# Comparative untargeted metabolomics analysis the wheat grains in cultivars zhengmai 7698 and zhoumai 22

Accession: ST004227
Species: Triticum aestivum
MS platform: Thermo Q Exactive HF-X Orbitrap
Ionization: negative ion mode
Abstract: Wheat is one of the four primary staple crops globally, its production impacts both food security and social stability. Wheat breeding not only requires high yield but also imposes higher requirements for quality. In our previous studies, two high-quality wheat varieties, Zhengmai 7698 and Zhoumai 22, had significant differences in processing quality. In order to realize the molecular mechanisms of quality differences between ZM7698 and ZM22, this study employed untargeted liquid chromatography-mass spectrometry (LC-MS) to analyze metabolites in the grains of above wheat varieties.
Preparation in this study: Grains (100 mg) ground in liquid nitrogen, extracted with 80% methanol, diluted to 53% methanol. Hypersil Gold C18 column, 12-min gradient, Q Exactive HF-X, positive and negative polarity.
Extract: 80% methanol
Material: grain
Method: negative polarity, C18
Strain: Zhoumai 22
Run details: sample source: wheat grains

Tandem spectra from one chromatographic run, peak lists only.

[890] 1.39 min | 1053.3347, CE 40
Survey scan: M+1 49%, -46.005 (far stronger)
strong (>30%): 300.979 712.107
medium (5-30%): 158.149 301.022

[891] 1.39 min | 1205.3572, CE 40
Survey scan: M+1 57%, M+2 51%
strong (>30%): 300.977 701.193 709.388
medium (5-30%): 89.040 179.055 221.067 265.855 301.018 310.706

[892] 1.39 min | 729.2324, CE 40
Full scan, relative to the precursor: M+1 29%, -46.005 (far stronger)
strong (>30%): 300.969 301.013 709.824
medium (5-30%): 67.059 100.868 136.103 581.313

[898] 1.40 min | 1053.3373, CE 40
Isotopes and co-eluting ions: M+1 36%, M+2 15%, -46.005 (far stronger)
strong (>30%): 74.997 92.091 125.968 234.124 300.969 301.010

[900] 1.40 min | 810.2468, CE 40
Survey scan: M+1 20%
strong (>30%): 56.969 89.916 144.030 197.010 216.242 300.975 301.008 306.080 459.879

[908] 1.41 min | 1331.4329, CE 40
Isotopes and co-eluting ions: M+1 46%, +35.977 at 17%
strong (>30%): 214.022 665.215 827.265
medium (5-30%): 179.055 185.850 219.052 221.066 265.014 300.979 335.370 889.722

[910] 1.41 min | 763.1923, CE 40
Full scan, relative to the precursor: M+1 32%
strong (>30%): 78.958 96.968
medium (5-30%): 301.008
weak (<5%): 261.996 300.967 371.920 393.833 702.022 710.636 710.758

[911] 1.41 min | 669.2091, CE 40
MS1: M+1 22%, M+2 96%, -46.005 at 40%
strong (>30%): 75.007 165.040 214.205 214.231
medium (5-30%): 129.019 300.973 301.012

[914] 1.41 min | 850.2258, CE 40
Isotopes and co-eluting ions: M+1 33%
strong (>30%): 78.959 300.998 346.059
medium (5-30%): 631.478 711.269

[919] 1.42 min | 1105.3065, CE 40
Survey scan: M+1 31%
strong (>30%): 78.958 96.969 300.967 301.009 601.144 710.463
medium (5-30%): 301.940 786.598

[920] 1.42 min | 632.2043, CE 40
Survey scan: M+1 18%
strong (>30%): 128.034
medium (5-30%): 301.000 503.163

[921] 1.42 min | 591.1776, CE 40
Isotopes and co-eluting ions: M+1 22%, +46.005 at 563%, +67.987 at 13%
strong (>30%): 87.008 591.178
medium (5-30%): 59.013 71.013 85.028 89.023 113.023 151.060 300.993 503.163
weak (<5%): 99.007 101.023 173.045 179.057

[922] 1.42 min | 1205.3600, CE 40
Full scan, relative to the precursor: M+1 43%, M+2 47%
strong (>30%): 300.982 701.193
medium (5-30%): 97.909 665.214 712.003 712.143 792.205

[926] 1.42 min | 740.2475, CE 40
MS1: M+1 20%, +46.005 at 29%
strong (>30%): 74.024 116.035 236.081 300.991
medium (5-30%): 77.904 78.990 147.821 222.778 252.283 363.842 530.831 615.253 710.099

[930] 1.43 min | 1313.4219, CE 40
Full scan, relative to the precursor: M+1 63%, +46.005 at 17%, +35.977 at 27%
strong (>30%): 1313.428
medium (5-30%): 101.022 113.023 161.044 179.055 290.354 300.991 385.797 648.968 710.312 903.884 965.597
weak (<5%): 259.303 846.936

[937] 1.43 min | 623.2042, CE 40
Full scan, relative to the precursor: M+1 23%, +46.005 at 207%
strong (>30%): 119.034 215.172
medium (5-30%): 61.914 190.092 192.811 212.077 281.092 301.005 345.679 467.816 503.164

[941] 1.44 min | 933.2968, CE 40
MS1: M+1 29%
strong (>30%): 216.155 267.072
medium (5-30%): 280.961 300.970 301.007 304.892 466.390 629.884 697.887

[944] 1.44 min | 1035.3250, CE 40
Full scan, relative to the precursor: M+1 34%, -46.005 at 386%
strong (>30%): 300.982
medium (5-30%): 73.069 240.080 505.504 522.629

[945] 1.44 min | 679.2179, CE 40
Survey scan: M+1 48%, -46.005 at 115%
strong (>30%): 89.034 132.040 175.046
medium (5-30%): 246.007 492.594

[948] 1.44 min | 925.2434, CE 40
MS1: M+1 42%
strong (>30%): 213.831 300.988
medium (5-30%): 78.958 96.969 98.899 113.960 125.987 151.857 191.078 212.830 213.805 220.187 258.836 283.819 301.022 304.991 315.070 469.737 536.758 628.818

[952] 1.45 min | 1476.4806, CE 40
strong (>30%): 300.972 1476.480
medium (5-30%): 220.880 301.016 407.664 709.503 719.610

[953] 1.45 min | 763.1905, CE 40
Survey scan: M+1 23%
strong (>30%): 78.958 96.969
medium (5-30%): 96.960 300.973 301.015
weak (<5%): 460.845 541.746 632.006 709.508 725.994

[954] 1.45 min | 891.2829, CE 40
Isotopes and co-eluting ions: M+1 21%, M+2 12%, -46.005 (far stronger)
strong (>30%): 300.997
medium (5-30%): 90.992 158.820 159.030 244.128 262.933 588.911 710.452

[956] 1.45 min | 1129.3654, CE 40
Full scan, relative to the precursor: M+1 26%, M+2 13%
strong (>30%): 250.051 300.971 301.010 416.206 625.208 845.701
medium (5-30%): 316.371 469.988

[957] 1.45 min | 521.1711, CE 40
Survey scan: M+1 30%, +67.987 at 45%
strong (>30%): 179.055
medium (5-30%): 75.008 161.046 197.048 300.978
weak (<5%): 59.013 143.035 145.908 246.307 286.210 348.136 475.170

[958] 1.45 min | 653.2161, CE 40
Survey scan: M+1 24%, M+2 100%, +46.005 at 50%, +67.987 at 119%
strong (>30%): 149.045 301.005
medium (5-30%): 84.043 300.964 329.279 641.549

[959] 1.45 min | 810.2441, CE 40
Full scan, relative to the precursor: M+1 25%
strong (>30%): 300.998
medium (5-30%): 253.316 300.954 410.651 710.944

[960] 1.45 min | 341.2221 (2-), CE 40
strong (>30%): 59.013 71.013 89.023 101.023 119.034 179.055
medium (5-30%): 85.028 113.023 131.034 143.034 161.045
weak (<5%): 58.005 87.009 95.013 149.047 215.388

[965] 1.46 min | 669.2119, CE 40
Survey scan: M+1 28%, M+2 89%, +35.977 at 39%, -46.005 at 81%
strong (>30%): 165.040 214.006 300.999
medium (5-30%): 75.008 213.981 398.489 406.809

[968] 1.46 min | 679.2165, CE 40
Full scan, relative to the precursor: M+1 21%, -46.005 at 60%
strong (>30%): 89.035 132.042 175.049 301.011
medium (5-30%): 53.933 123.106 323.243 447.104 500.901 573.437

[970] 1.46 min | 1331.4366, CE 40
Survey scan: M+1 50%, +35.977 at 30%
strong (>30%): 300.967 301.009 665.219 709.865 827.269
medium (5-30%): 312.017 512.731 1074.471 1078.138

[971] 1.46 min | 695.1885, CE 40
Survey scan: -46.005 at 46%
strong (>30%): 191.022 191.056 300.996
medium (5-30%): 138.852 156.173 264.054 294.202 601.335

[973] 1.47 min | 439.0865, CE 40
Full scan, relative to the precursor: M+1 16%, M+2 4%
strong (>30%): 78.958 96.969
medium (5-30%): 96.960 439.087

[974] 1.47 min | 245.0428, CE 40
strong (>30%): 78.958 152.995 245.043
medium (5-30%): 171.006
weak (<5%): 96.968 116.070 129.102

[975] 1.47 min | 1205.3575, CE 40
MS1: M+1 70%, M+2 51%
strong (>30%): 300.963 301.013 701.191
medium (5-30%): 153.066 394.865 578.010 600.925 712.520 800.064 914.041

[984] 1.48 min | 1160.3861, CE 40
strong (>30%): 300.995
medium (5-30%): 177.996 194.117 365.433 539.148 658.913 710.924 711.069 733.469 1141.089

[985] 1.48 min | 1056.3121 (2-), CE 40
strong (>30%): 215.389 215.409 215.430 300.986
medium (5-30%): 148.029 215.455 301.032 710.954 784.012

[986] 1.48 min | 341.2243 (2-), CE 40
strong (>30%): 59.013 71.013 89.023 101.023 113.023 119.034 179.055
medium (5-30%): 85.028 131.034 143.034 161.044
weak (<5%): 87.008 95.013 149.045 300.974 301.016

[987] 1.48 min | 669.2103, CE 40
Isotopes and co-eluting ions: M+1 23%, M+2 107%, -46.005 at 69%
strong (>30%): 165.040 301.013
medium (5-30%): 75.008 109.962 131.873 300.969 409.860 436.897

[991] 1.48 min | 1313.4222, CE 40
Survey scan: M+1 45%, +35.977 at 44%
strong (>30%): 300.990 1313.422
medium (5-30%): 101.023 102.913 113.022 146.122 179.055 556.369 709.586 709.709
